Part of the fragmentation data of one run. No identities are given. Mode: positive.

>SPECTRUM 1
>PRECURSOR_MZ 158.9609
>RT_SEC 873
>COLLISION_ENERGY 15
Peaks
105.0351   385
112.0615   1000
129.0686   360

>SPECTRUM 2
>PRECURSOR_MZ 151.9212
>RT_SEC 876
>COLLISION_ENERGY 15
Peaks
103.8785   679
112.0010   679
119.8422   536
120.0608   1000
121.1217   677
131.0973   536

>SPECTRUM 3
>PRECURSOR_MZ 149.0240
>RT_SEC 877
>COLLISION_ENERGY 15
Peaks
103.2904   596
105.4323   509
106.2147   596
107.9303   579
113.6888   474
115.8337   526
128.4451   421
130.4141   646
132.6692   702
141.4205   1000

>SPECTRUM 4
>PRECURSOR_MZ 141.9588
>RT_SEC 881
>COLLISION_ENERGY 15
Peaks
136.4601   1000

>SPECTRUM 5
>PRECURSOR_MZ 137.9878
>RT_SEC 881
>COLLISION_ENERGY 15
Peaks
128.9870   1000

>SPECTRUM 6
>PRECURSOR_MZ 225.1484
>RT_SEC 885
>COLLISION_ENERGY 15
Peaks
119.0836   425
121.0735   598
147.8846   448
173.1351   563
177.8882   299
182.7910   448
189.7765   333
196.8058   287
215.8948   494
225.1491   1000

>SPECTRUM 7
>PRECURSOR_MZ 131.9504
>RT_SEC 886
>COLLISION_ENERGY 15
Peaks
109.0102   1000
115.9659   625

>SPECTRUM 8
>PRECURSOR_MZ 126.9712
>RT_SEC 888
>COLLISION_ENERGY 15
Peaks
100.1409   525
100.8870   875
105.2073   375
107.0962   400
111.6456   400
115.4013   1000
118.5332   450
121.4516   675
122.7362   550

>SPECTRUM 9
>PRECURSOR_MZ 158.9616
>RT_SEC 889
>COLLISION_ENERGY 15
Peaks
117.0569   1000
155.3903   975
156.6938   824

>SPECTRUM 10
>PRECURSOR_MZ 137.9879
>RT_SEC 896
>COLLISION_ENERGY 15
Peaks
109.5999   1000
114.9689   667

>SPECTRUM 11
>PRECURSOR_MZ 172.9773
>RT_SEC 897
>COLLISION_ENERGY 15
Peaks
157.0492   778
162.0587   1000

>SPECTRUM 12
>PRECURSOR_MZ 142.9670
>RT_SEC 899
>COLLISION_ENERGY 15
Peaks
100.0215   647
100.9614   380
106.8291   1000
123.3628   238
123.8474   317
125.2371   730
125.6709   540
129.6917   381
134.5385   286
136.5103   222

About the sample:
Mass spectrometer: Waters SYNAPT G2-S
